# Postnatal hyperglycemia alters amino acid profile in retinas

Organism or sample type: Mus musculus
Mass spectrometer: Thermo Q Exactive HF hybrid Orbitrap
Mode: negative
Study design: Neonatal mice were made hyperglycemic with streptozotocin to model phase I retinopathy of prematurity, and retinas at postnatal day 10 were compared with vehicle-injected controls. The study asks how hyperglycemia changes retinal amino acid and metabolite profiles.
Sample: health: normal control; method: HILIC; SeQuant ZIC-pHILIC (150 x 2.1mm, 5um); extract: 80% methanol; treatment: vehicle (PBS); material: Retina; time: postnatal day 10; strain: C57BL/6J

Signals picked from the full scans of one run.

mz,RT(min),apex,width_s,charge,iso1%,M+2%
206.0673,0.73,2.3e4,114,-,-,-
84.0442,0.73,2.1e4,25,-,-,-
232.9239,0.73,2.1e4,88,-,-,-
256.0946,0.73,1.9e4,43,-,-,-
203.0758,0.73,1.6e4,106,-,-,-
218.1039,0.75,3.9e4,77,-,-,-
268.9239,0.75,2.5e4,127,-,-,-
134.9718,0.75,2.5e4,127,-,-,-
336.8981,0.75,1.6e4,63,-,-,-
166.9562,0.84,9.9e4,128,-,-,-
106.0200,0.84,8.9e4,17,-,-,-
107.0149,0.84,3.3e4,23,-,-,-
119.0350,0.86,3.0e4,8,-,-,-
105.9347,0.88,8.9e4,135,-,-,-
222.8218,0.88,1.6e4,36,-,-,-
106.0598,0.99,7.6e4,13,-,-,-
96.9762,0.99,4.0e4,195,-,-,-
139.0613,0.99,3.2e4,59,-,-,-
107.0553,0.99,2.8e4,13,-,-,-
106.0204,1.17,8.7e4,15,-,-,-
133.0588,1.17,4.9e4,169,-,-,-
258.1103,1.17,1.5e4,102,-,-,-
106.0598,1.20,9.7e4,12,-,-,-
106.0199,1.22,1.0e5,14,-,-,-
119.0350,1.22,2.8e4,18,-,-,-
179.0564,1.22,2.3e4,23,-,-,-
258.9205,1.24,2.4e4,114,-,-,-
203.0676,1.24,1.7e4,12,-,-,-
106.0591,1.36,7.7e4,8,-,-,-
121.0518,1.56,1.5e4,7,-,-,-
106.0594,1.61,9.4e4,22,-,-,-
298.9130,1.61,3.6e4,119,-,-,-
204.9123,1.61,3.1e4,128,-,-,-
145.9823,1.61,2.6e4,68,-,-,-
107.0549,1.63,3.4e4,12,-,-,-
119.0350,1.66,2.6e4,12,-,-,-
121.0282,1.70,3.7e4,14,-,-,-
320.8949,1.70,2.8e4,114,-,-,-
168.0490,1.70,2.0e4,131,-,-,-
174.9536,1.70,1.7e4,68,-,-,-
82.0286,1.77,1.3e5,18,-,-,-
96.0555,1.77,1.3e5,96,-,-,-
116.0242,1.77,1.2e5,7,-,-,-
162.0773,1.77,1.2e5,30,-,-,-
158.0460,1.77,1.2e5,10,-,-,-
165.0770,1.77,1.2e5,160,-,-,-
200.0932,1.77,1.2e5,11,1,9,-
216.0882,1.77,1.2e5,99,-,-,-
160.0617,1.77,1.2e5,8,-,-,-
161.0457,1.77,1.2e5,98,-,-,-
174.0774,1.77,1.2e5,11,-,-,-
135.0664,1.77,1.1e5,19,-,-,-
204.0881,1.77,1.1e5,19,-,-,-
160.0504,1.77,1.1e5,8,-,-,-
108.0554,1.77,1.0e5,99,-,-,-
188.0567,1.77,1.0e5,8,-,-,-
212.0933,1.77,9.4e4,23,-,-,-
185.0823,1.77,9.2e4,16,-,-,-
201.0772,1.77,9.0e4,8,-,-,-
117.0194,1.77,8.3e4,19,-,-,-
203.0929,1.77,8.3e4,20,-,-,-
210.0776,1.77,8.2e4,113,-,-,-
228.0883,1.77,8.0e4,8,-,-,-
173.0458,1.77,7.8e4,12,-,-,-
164.0817,1.77,7.8e4,158,-,-,-
148.0616,1.77,7.6e4,36,-,-,-
196.0619,1.77,7.5e4,7,-,-,-
188.0932,1.77,7.5e4,11,-,-,-
243.0993,1.77,7.5e4,44,-,-,-
214.0725,1.77,7.4e4,98,-,-,-
183.0666,1.77,7.3e4,7,-,-,-
146.0347,1.77,7.0e4,15,-,-,-
151.0613,1.77,6.9e4,158,-,-,-
135.0300,1.77,6.8e4,114,-,-,-
119.0602,1.77,6.8e4,134,-,-,-
199.0727,1.77,6.7e4,19,-,-,-
230.1039,1.77,6.6e4,22,-,-,-
229.0835,1.77,6.5e4,20,-,-,-
137.0456,1.77,6.3e4,8,-,-,-
200.0568,1.77,6.1e4,7,-,-,-
158.0711,1.77,6.0e4,19,-,-,-
174.0662,1.77,5.8e4,7,-,-,-
241.0836,1.77,5.8e4,6,-,-,-
143.0351,1.77,5.8e4,8,-,-,-
93.0082,1.77,5.8e4,23,-,-,-
156.0555,1.77,5.8e4,11,-,-,-
166.0610,1.77,5.7e4,153,-,-,-
187.0726,1.77,5.7e4,8,-,-,-
104.0242,1.77,5.6e4,32,-,-,-
169.0508,1.77,5.6e4,11,-,-,-
155.0352,1.77,5.3e4,6,-,-,-
201.0884,1.77,5.3e4,100,-,-,-
123.0663,1.77,5.2e4,11,-,-,-
146.0460,1.77,5.2e4,7,-,-,-
227.1043,1.77,5.1e4,27,-,-,-
89.0133,1.77,4.9e4,7,-,-,-
142.0399,1.77,4.9e4,7,-,-,-
147.0301,1.77,4.9e4,8,-,-,-
176.0567,1.77,4.8e4,32,-,-,-
255.0994,1.77,4.6e4,22,-,-,-
193.0721,1.77,4.5e4,44,-,-,-
94.0399,1.77,4.4e4,7,-,-,-
164.0566,1.77,4.4e4,158,-,-,-
108.0320,1.77,4.3e4,99,-,-,-
119.0238,1.77,4.1e4,10,-,-,-
205.0722,1.77,4.1e4,7,-,-,-
176.0818,1.77,4.1e4,109,-,-,-
257.1151,1.77,4.0e4,10,-,-,-
191.0564,1.77,4.0e4,16,-,-,-
187.0808,1.77,3.9e4,20,-,-,-
242.1040,1.77,3.8e4,73,-,-,-
217.0835,1.77,3.8e4,20,-,-,-
158.0348,1.77,3.8e4,6,-,-,-
223.0729,1.77,3.8e4,38,-,-,-
179.0564,1.77,3.7e4,8,-,-,-
149.0820,1.77,3.7e4,16,-,-,-
119.0350,1.77,3.7e4,7,-,-,-
117.0445,1.77,3.7e4,7,-,-,-
182.0463,1.77,3.6e4,15,-,-,-
178.0611,1.77,3.6e4,10,-,-,-
170.0461,1.77,3.6e4,18,-,-,-
231.0992,1.77,3.6e4,98,-,-,-
180.0767,1.77,3.6e4,85,-,-,-
224.0934,1.77,3.5e4,19,-,-,-
226.0726,1.77,3.5e4,6,-,-,-
192.0880,1.77,3.4e4,33,-,-,-
251.1044,1.77,3.4e4,15,-,-,-
226.0838,1.77,3.3e4,20,-,-,-
122.0711,1.77,3.3e4,109,-,-,-
152.0817,1.77,3.3e4,8,-,-,-
197.0571,1.77,3.2e4,18,-,-,-
172.0699,1.77,3.1e4,8,-,-,-
141.0657,1.77,3.1e4,19,-,-,-
158.0541,1.77,3.1e4,16,-,-,-
232.0832,1.77,3.0e4,10,-,-,-
179.0927,1.77,3.0e4,19,-,-,-
115.0289,1.77,3.0e4,6,-,-,-
282.1104,1.77,3.0e4,10,-,-,-
199.0616,1.77,3.0e4,10,-,-,-
172.0506,1.77,2.9e4,6,-,-,-
226.1091,1.77,2.9e4,25,-,-,-
199.0809,1.77,2.8e4,6,-,-,-
213.0773,1.77,2.8e4,7,-,-,-
240.0996,1.77,2.8e4,52,-,-,-
79.0289,1.77,2.7e4,7,-,-,-
197.0822,1.77,2.7e4,15,-,-,-
220.0832,1.77,2.7e4,30,-,-,-
181.0720,1.77,2.7e4,89,-,-,-
215.0678,1.77,2.6e4,10,-,-,-
176.0930,1.77,2.6e4,20,-,-,-
218.0675,1.77,2.6e4,8,-,-,-
173.0570,1.77,2.5e4,10,-,-,-
267.0994,1.77,2.5e4,10,-,-,-
185.0570,1.77,2.5e4,6,-,-,-
240.0883,1.77,2.4e4,11,-,-,-
174.0410,1.77,2.4e4,19,-,-,-
202.1087,1.77,2.4e4,8,-,-,-
227.0679,1.77,2.4e4,8,-,-,-
278.1154,1.77,2.3e4,18,-,-,-
249.0888,1.77,2.3e4,7,-,-,-
234.0988,1.77,2.3e4,10,-,-,-
212.0568,1.77,2.2e4,22,-,-,-
93.0446,1.77,2.2e4,18,-,-,-
185.0459,1.77,2.2e4,19,-,-,-
222.0777,1.77,2.2e4,12,-,-,-
284.1260,1.77,2.1e4,14,-,-,-
156.0304,1.77,2.1e4,12,-,-,-
268.0948,1.77,2.1e4,33,-,-,-
181.0509,1.77,2.0e4,39,-,-,-
176.0648,1.77,2.0e4,34,-,-,-
174.0855,1.77,1.9e4,7,-,-,-
165.0405,1.77,1.9e4,10,-,-,-
176.0454,1.77,1.9e4,11,-,-,-
203.1040,1.77,1.9e4,35,-,-,-
199.0978,1.77,1.8e4,23,-,-,-
192.0767,1.77,1.8e4,16,-,-,-
245.1149,1.77,1.8e4,27,-,-,-
250.0840,1.77,1.8e4,12,-,-,-
170.0712,1.77,1.7e4,26,-,-,-
253.1201,1.77,1.7e4,133,-,-,-
186.0410,1.77,1.7e4,107,-,-,-
141.0194,1.77,1.7e4,20,-,-,-
244.0833,1.77,1.6e4,15,-,-,-
195.0665,1.77,1.6e4,25,-,-,-
276.0997,1.77,1.6e4,19,-,-,-
259.0944,1.77,1.6e4,8,-,-,-
84.0191,1.79,8.7e4,111,-,-,-
80.0242,1.79,4.5e4,19,-,-,-
246.0990,1.79,1.9e4,19,-,-,-
67.0289,1.79,1.8e4,125,-,-,-
106.0203,1.84,7.3e4,11,-,-,-
93.0177,1.84,3.9e4,190,-,-,-
248.9726,1.84,1.7e4,179,-,-,-
222.8305,1.84,1.5e4,31,-,-,-
198.9533,1.86,3.8e4,118,-,-,-
121.0282,1.93,4.4e4,14,-,-,-
107.0554,1.95,3.0e4,22,-,-,-
96.0442,1.95,1.6e4,115,-,-,-
94.9961,1.95,1.6e4,19,-,-,-
272.0182,1.97,2.9e4,128,-,-,-
106.0198,2.02,9.1e4,18,-,-,-
143.0351,2.02,2.9e4,16,-,-,-
94.9626,2.02,1.6e4,54,-,-,-
122.9663,2.11,1.0e5,126,-,-,-
235.9528,2.11,1.9e4,63,-,-,-
156.9419,2.13,2.5e4,128,-,-,-
90.9702,2.20,3.9e4,130,-,-,-
250.0360,2.20,3.1e4,128,-,-,-
170.9957,2.20,3.0e4,135,-,-,-
154.9461,2.20,2.8e4,128,-,-,-
121.0282,2.22,3.8e4,19,-,-,-
106.0593,2.27,1.0e5,8,1,9,-
119.0351,2.27,3.7e4,24,-,-,-
107.0550,2.27,3.6e4,11,-,-,-
215.1042,2.27,2.1e4,77,-,-,-
93.0275,2.27,1.7e4,68,-,-,-
82.0286,2.29,1.2e5,85,-,-,-
143.0351,2.29,4.1e4,43,-,-,-
155.0351,2.29,3.7e4,8,-,-,-
217.1085,2.29,1.6e4,14,-,-,-
857.5192,2.36,7.1e4,19,-,-,-
810.5297,2.36,5.1e4,19,1,61,-
884.5391,2.36,2.8e4,18,-,-,-
107.0154,2.36,2.8e4,12,-,-,-
775.5483,2.36,2.4e4,23,-,-,-
906.5288,2.36,2.3e4,16,1,77,-
788.5458,2.36,2.2e4,19,1,59,-
838.5614,2.36,1.9e4,16,-,-,-
687.4975,2.36,1.7e4,9,-,-,-
416.7605,2.38,1.2e5,19,2,58,-
878.4984,2.38,7.0e4,18,1,56,22
125.8991,2.38,4.0e4,31,-,-,-
439.2462,2.38,1.6e4,11,-,-,-
747.5178,2.44,7.8e4,23,-,-,-
106.0195,2.44,7.3e4,7,-,-,-
252.0997,2.44,5.5e4,81,-,-,-
883.5347,2.44,4.6e4,19,-,-,-
404.7604,2.44,3.2e4,20,-,-,-
746.5137,2.47,9.9e4,23,-,-,-
536.5048,2.47,9.4e4,17,1,38,-
766.5404,2.47,8.5e4,23,1,50,-
564.5361,2.47,8.5e4,17,1,48,-
106.0591,2.47,8.3e4,9,-,-,-
223.0276,2.47,6.5e4,19,-,-,-
772.5299,2.47,4.7e4,22,1,57,-
240.0585,2.47,4.4e4,14,-,-,-
858.5228,2.47,3.7e4,19,-,-,-
438.7447,2.47,2.8e4,15,-,-,-
314.0772,2.47,2.8e4,16,-,-,-
370.2780,2.47,2.7e4,16,-,-,-
789.5276,2.47,2.5e4,23,-,-,-
562.5200,2.47,2.1e4,15,-,-,-
835.5112,2.47,1.8e4,17,-,-,-
173.0650,2.47,1.7e4,29,-,-,-
285.2218,2.47,1.7e4,12,-,-,-
401.1998,2.47,1.7e4,12,-,-,-
225.0886,2.50,1.0e5,51,-,-,-
774.5453,2.50,5.5e4,25,-,-,-
387.1845,2.50,3.9e4,16,-,-,-
166.0393,2.50,3.1e4,15,-,-,-
266.1154,2.50,3.0e4,34,-,-,-
107.0554,2.50,2.7e4,13,-,-,-
226.0727,2.50,2.5e4,16,-,-,-
315.0749,2.50,2.4e4,19,-,-,-
137.0708,2.50,2.4e4,173,-,-,-
264.0998,2.50,2.4e4,50,-,-,-
179.0565,2.50,2.3e4,38,-,-,-
297.0467,2.50,2.2e4,23,-,-,-
214.1089,2.50,2.2e4,44,-,-,-
270.1105,2.50,2.2e4,46,-,-,-
314.1674,2.50,2.1e4,14,-,-,-
309.2220,2.50,2.1e4,11,-,-,-
394.7654,2.50,1.9e4,19,-,-,-
149.0083,2.50,1.8e4,16,-,-,-
222.0777,2.50,1.8e4,20,-,-,-
938.5560,2.50,1.7e4,19,-,-,-
106.0200,2.52,9.9e4,11,-,-,-
107.0148,2.52,3.6e4,24,-,-,-
269.1152,2.52,2.7e4,19,-,-,-
240.0884,2.52,2.5e4,14,-,-,-
219.0879,2.52,2.1e4,37,-,-,-
296.1260,2.52,1.6e4,24,-,-,-
149.0708,2.52,1.6e4,29,-,-,-
188.0818,2.52,1.5e4,24,-,-,-
329.2480,2.56,4.4e4,12,-,-,-
265.1475,2.56,3.1e4,14,-,-,-
791.5435,2.59,1.5e5,22,-,-,-
766.5238,2.59,1.2e5,11,1,29,-
866.5563,2.59,1.1e5,18,1,61,26
295.1369,2.59,1.1e5,12,-,-,-
447.1339,2.59,9.5e4,12,-,-,-
842.5556,2.59,9.2e4,16,1,45,15
373.1686,2.59,7.7e4,16,1,20,-
548.2185,2.59,7.4e4,12,1,21,-
894.5876,2.59,6.9e4,21,1,60,-
309.1526,2.59,5.8e4,11,-,-,-
848.6030,2.59,5.5e4,18,1,50,-
818.5558,2.59,5.4e4,22,1,49,-
305.2481,2.59,5.0e4,16,-,-,-
788.5240,2.59,4.9e4,22,-,-,-
722.5134,2.59,4.7e4,19,1,40,-
870.5871,2.59,4.5e4,27,1,59,-
359.1532,2.59,4.0e4,14,-,-,-
331.2638,2.59,4.0e4,14,-,-,-
339.2323,2.59,4.0e4,14,-,-,-
342.2467,2.59,3.8e4,14,-,-,-
716.5240,2.59,3.8e4,16,-,-,-
323.1681,2.59,3.6e4,12,-,-,-
748.5282,2.59,3.5e4,25,1,61,-
239.1394,2.59,3.5e4,46,-,-,-
834.5079,2.59,3.3e4,21,-,-,-
368.2624,2.59,3.1e4,17,-,-,-
846.5872,2.59,2.7e4,25,-,-,-
269.2482,2.59,2.6e4,12,-,-,-
750.5457,2.59,2.6e4,22,-,-,-
250.1444,2.59,2.5e4,12,-,-,-
238.0840,2.59,2.4e4,35,-,-,-
319.1911,2.59,2.3e4,11,-,-,-
763.5605,2.59,2.2e4,19,-,-,-
214.0918,2.59,2.2e4,15,-,-,-
222.8438,2.59,2.1e4,25,-,-,-
380.7499,2.59,2.1e4,14,-,-,-
345.2429,2.59,2.1e4,10,-,-,-
355.2639,2.59,1.9e4,11,-,-,-
343.2273,2.59,1.9e4,9,-,-,-
373.0447,2.59,1.9e4,18,-,-,-
127.8961,2.59,1.5e4,59,-,-,-
106.0597,2.61,7.9e4,27,-,-,-
249.1855,2.61,7.8e4,14,-,-,-
277.1441,2.61,7.1e4,14,-,-,-
281.1212,2.61,6.2e4,12,-,-,-
336.3268,2.61,5.5e4,18,-,-,-
354.3374,2.61,4.6e4,12,-,-,-
436.2449,2.61,4.5e4,9,-,-,-
249.1524,2.61,4.4e4,10,-,-,-
293.2118,2.61,3.9e4,15,-,-,-
277.2169,2.61,3.9e4,14,-,-,-
319.2273,2.61,3.6e4,14,-,-,-
269.2118,2.61,3.5e4,13,-,-,-
301.2168,2.61,3.5e4,16,-,-,-
449.1496,2.61,3.5e4,8,-,-,-
233.1540,2.61,3.2e4,21,-,-,-
241.2166,2.61,3.1e4,17,-,-,-
247.1697,2.61,3.1e4,13,-,-,-
271.2275,2.61,3.0e4,16,-,-,-
312.2904,2.61,2.9e4,16,-,-,-
370.2960,2.61,2.9e4,14,-,-,-
251.2012,2.61,2.8e4,14,-,-,-
738.5093,2.61,2.7e4,17,-,-,-
125.8978,2.61,2.6e4,43,-,-,-
311.2674,2.61,1.9e4,12,-,-,-
385.1779,2.61,1.8e4,15,-,-,-
285.1338,2.61,1.6e4,24,-,-,-
295.2274,2.64,1.4e5,13,1,20,-
225.1853,2.64,9.3e4,13,1,18,-
258.1528,2.64,5.3e4,12,-,-,-
239.1282,2.64,4.7e4,13,-,-,-
297.2430,2.64,4.3e4,15,-,-,-
248.0794,2.64,3.4e4,15,-,-,-
319.1545,2.64,3.4e4,13,-,-,-
235.1697,2.64,3.2e4,33,-,-,-
205.1589,2.64,1.7e4,19,-,-,-
213.1852,2.67,4.7e4,16,-,-,-
295.1546,2.67,3.2e4,10,-,-,-
236.1047,2.70,1.5e5,13,1,14,-
220.1460,2.70,4.5e4,12,-,-,-
239.1645,2.70,3.2e4,11,-,-,-
299.2587,2.70,1.8e4,12,-,-,-
265.1077,2.73,1.5e5,18,1,14,-
309.1703,2.73,1.4e5,13,1,21,-
244.1370,2.73,1.4e5,13,1,12,-
197.1537,2.73,1.1e5,13,-,-,-
116.9273,2.73,8.9e4,12,-,-,-
189.0883,2.73,4.5e4,169,-,-,-
249.1490,2.73,4.2e4,16,-,-,-
568.2683,2.73,3.3e4,18,-,-,-
307.1547,2.73,3.2e4,16,-,-,-
215.1644,2.73,2.8e4,19,-,-,-
135.0439,2.73,2.6e4,23,-,-,-
143.9144,2.73,2.2e4,23,-,-,-
241.1802,2.73,2.2e4,15,-,-,-
279.1960,2.73,2.1e4,10,-,-,-
321.1702,2.73,2.1e4,11,-,-,-
253.1201,2.73,2.0e4,14,-,-,-
126.0660,2.73,2.0e4,26,-,-,-
177.0407,2.73,1.8e4,19,-,-,-
195.1380,2.73,1.8e4,10,-,-,-
524.2992,2.73,1.7e4,16,-,-,-
176.0648,2.73,1.7e4,36,-,-,-
158.0541,2.73,1.6e4,33,-,-,-
207.1381,2.73,1.6e4,11,-,-,-
106.0598,2.76,7.3e4,11,-,-,-
106.0205,2.76,5.7e4,24,-,-,-
210.1062,2.76,3.5e4,18,-,-,-
336.1271,2.76,3.3e4,11,-,-,-
315.2537,2.76,2.9e4,16,-,-,-
107.0549,2.76,2.6e4,33,-,-,-
183.1380,2.76,2.3e4,13,-,-,-
822.5844,2.76,2.1e4,23,-,-,-
107.0155,2.76,2.1e4,23,-,-,-
